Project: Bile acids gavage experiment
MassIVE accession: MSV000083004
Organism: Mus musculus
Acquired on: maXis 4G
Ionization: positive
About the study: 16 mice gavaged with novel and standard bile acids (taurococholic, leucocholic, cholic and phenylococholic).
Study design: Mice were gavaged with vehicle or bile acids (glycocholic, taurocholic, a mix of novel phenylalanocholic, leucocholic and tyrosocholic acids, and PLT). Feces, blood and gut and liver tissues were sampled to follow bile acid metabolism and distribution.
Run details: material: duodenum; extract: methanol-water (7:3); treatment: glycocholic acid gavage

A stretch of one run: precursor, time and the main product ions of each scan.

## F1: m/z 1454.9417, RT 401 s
[496.338 999]
[497.342 253]
[480.306 125]
[498.341 51]
[481.309 34]
[959.610 31]
[975.645 26]
[976.641 22]

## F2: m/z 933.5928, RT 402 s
[496.337 999]
[454.292 414]
[480.304 355]
[497.341 341]
[339.290 197]
[313.273 111]
[481.313 105]
[184.077 104]
[462.294 91]
[455.295 86]
[498.340 72]
[436.283 58]
[438.296 51]
[104.111 47]

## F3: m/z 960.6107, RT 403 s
[480.305 999]
[339.286 425]
[522.353 342]
[481.310 297]
[462.295 195]
[523.355 108]
[340.290 87]
[463.301 65]
[184.075 63]
[482.314 47]
[419.250 36]
[216.064 31]
[104.111 28]
[308.292 24]

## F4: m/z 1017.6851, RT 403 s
[522.353 999]
[496.337 964]
[1017.686 307]
[523.355 274]
[497.341 265]
[184.074 198]
[518.319 141]
[104.111 136]
[337.273 55]
[519.323 48]
[524.357 44]
[498.347 38]
[544.337 36]
[478.326 34]

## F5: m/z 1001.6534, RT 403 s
[522.353 999]
[523.355 262]
[496.336 132]
[184.075 103]
[518.318 64]
[104.111 48]
[524.358 45]
[519.324 32]
[497.342 29]
[504.344 22]

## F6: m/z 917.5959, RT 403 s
[480.306 999]
[438.294 536]
[339.287 471]
[481.307 256]
[462.294 235]
[340.291 120]
[439.302 103]
[308.289 57]
[463.297 55]
[216.064 49]
[420.284 45]
[419.257 42]
[482.310 42]
[266.284 38]

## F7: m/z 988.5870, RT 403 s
[496.336 999]
[480.306 565]
[339.288 220]
[497.343 153]
[462.294 149]
[481.312 147]
[184.075 95]
[104.111 72]
[522.351 63]
[518.319 53]
[340.292 45]
[544.332 41]
[463.299 37]
[599.440 29]

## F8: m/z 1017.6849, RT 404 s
[522.353 999]
[496.338 895]
[1017.688 542]
[523.357 285]
[497.341 239]
[184.075 102]
[104.111 80]
[524.359 49]
[337.272 41]
[498.344 38]
[544.336 37]
[518.321 33]
[504.345 25]
[625.456 24]

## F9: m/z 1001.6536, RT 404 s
[522.353 999]
[523.357 285]
[496.339 114]
[184.074 56]
[104.111 49]
[524.361 47]
[497.342 23]
[504.343 21]

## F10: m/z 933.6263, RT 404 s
[496.338 999]
[497.336 366]
[184.075 165]
[104.108 123]
[454.287 92]
[523.365 91]
[478.330 52]
[434.358 51]
[438.293 49]
[498.341 49]
[485.268 47]
[544.334 47]
[522.357 43]
[454.232 38]

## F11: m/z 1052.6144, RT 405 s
[544.336 999]
[545.340 284]
[522.354 172]
[104.112 110]
[546.343 61]
[485.263 58]
[480.305 53]
[523.354 49]
[184.073 42]
[486.266 24]
[496.335 23]
[545.281 20]

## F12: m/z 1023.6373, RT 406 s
[544.338 999]
[522.354 541]
[518.321 474]
[523.361 357]
[545.339 299]
[104.112 253]
[497.343 243]
[496.338 232]
[184.074 157]
[524.355 129]
[498.346 99]
[1019.699 99]
[546.350 88]
[485.264 75]

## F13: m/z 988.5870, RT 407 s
[480.306 999]
[339.288 479]
[496.337 370]
[481.311 259]
[462.299 172]
[522.352 143]
[184.074 125]
[510.352 124]
[340.292 103]
[497.337 75]
[463.299 52]
[544.341 47]
[523.364 47]
[419.255 44]

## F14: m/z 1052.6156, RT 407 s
[544.336 999]
[545.337 308]
[522.351 226]
[104.111 92]
[546.345 76]
[523.355 71]
[480.301 56]
[485.266 53]
[518.331 39]
[184.072 32]
[496.342 32]

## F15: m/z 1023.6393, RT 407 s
[544.336 999]
[518.319 899]
[522.353 599]
[496.337 293]
[497.342 239]
[104.111 229]
[523.351 214]
[545.339 193]
[519.319 142]
[524.360 140]
[338.281 108]
[184.072 95]
[485.262 87]
[498.361 72]

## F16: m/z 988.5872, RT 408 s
[480.306 999]
[496.340 799]
[522.351 746]
[339.288 589]
[481.310 295]
[462.300 199]
[523.358 197]
[497.339 192]
[510.352 183]
[544.338 179]
[184.076 151]
[518.329 123]
[482.309 101]
[545.336 99]

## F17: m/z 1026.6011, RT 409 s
[522.354 999]
[518.319 321]
[544.334 209]
[523.357 143]
[184.074 140]
[104.112 124]
[519.325 110]
[545.338 75]
[496.344 56]
[520.319 31]
[504.340 28]
[546.349 25]
[485.267 23]
[510.358 23]

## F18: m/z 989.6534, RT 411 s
[522.353 999]
[523.358 346]
[496.338 251]
[104.111 166]
[518.323 141]
[480.307 122]
[184.073 120]
[544.335 118]
[497.340 94]
[464.312 81]
[481.308 69]
[339.288 64]
[468.303 52]
[340.290 50]

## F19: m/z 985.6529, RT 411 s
[522.353 999]
[523.355 226]
[518.325 142]
[184.075 140]
[480.308 100]
[104.110 86]
[339.285 78]
[464.312 77]
[544.348 63]
[519.325 51]
[524.359 51]
[340.293 40]
[496.350 40]
[520.317 37]

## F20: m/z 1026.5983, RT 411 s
[522.355 999]
[518.321 590]
[544.338 317]
[523.356 278]
[519.326 247]
[184.075 157]
[104.112 137]
[459.247 111]
[545.343 95]
[496.344 67]
[520.327 61]
[507.324 42]
[553.247 41]
[473.258 36]

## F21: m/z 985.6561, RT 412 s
[522.354 999]
[523.356 382]
[518.319 277]
[480.307 204]
[464.311 195]
[104.111 152]
[544.337 136]
[508.374 126]
[339.286 123]
[184.074 117]
[510.350 101]
[519.321 76]
[462.303 73]
[496.338 63]

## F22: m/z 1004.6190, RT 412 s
[496.337 999]
[522.352 637]
[510.356 352]
[104.113 290]
[497.338 282]
[523.358 235]
[184.076 223]
[544.336 222]
[518.317 114]
[480.305 90]
[532.330 73]
[498.276 71]
[339.293 64]
[485.254 61]

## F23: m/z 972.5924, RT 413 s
[510.356 999]
[464.311 535]
[496.336 334]
[184.074 274]
[508.369 256]
[104.114 147]
[327.279 132]
[511.355 131]
[522.353 131]
[518.326 122]
[465.305 102]
[523.362 98]
[506.325 92]
[509.382 87]

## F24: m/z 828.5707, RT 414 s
[532.336 999]
[104.111 364]
[473.261 321]
[533.338 302]
[474.268 62]
[534.333 43]
[530.358 41]
[86.101 33]
[100.116 28]
[531.360 28]
[471.275 26]
[473.202 22]

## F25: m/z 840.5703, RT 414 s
[544.333 999]
[485.259 519]
[104.111 498]
[518.324 330]
[532.340 172]
[545.331 169]
[459.245 85]
[486.265 78]
[546.284 68]
[184.074 60]
[548.320 43]
[511.278 41]
[86.103 41]
[460.223 40]

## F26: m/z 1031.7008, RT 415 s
[522.353 999]
[510.355 600]
[548.367 443]
[523.355 404]
[104.112 311]
[337.271 206]
[511.357 166]
[184.073 161]
[570.361 154]
[544.335 153]
[339.290 125]
[532.330 118]
[549.359 96]
[1031.693 91]

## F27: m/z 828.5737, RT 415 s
[532.336 999]
[104.112 503]
[473.261 259]
[184.074 198]
[474.262 158]
[534.335 136]
[533.347 116]
[105.116 95]
[485.257 81]
[246.136 73]
[198.981 67]
[260.105 66]
[823.990 65]
[104.054 64]

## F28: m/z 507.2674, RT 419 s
[184.073 999]
[104.111 315]
[337.271 268]
[195.001 177]
[313.275 106]
[98.989 95]
[155.012 94]
[176.992 74]
[125.003 65]
[109.103 53]
[338.280 45]
[258.110 42]
[269.035 39]
[173.024 33]

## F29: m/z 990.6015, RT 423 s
[341.304 999]
[504.306 372]
[507.269 271]
[342.307 248]
[482.322 233]
[505.309 123]
[508.273 80]
[510.354 78]
[313.272 70]
[483.327 64]
[461.261 53]
[343.310 36]
[506.314 33]
[216.064 29]

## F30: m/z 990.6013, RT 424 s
[507.267 999]
[341.304 945]
[504.305 625]
[342.304 288]
[313.273 285]
[482.323 255]
[337.274 245]
[505.304 222]
[508.269 195]
[314.277 80]
[509.287 68]
[506.303 63]
[464.310 58]
[510.350 57]
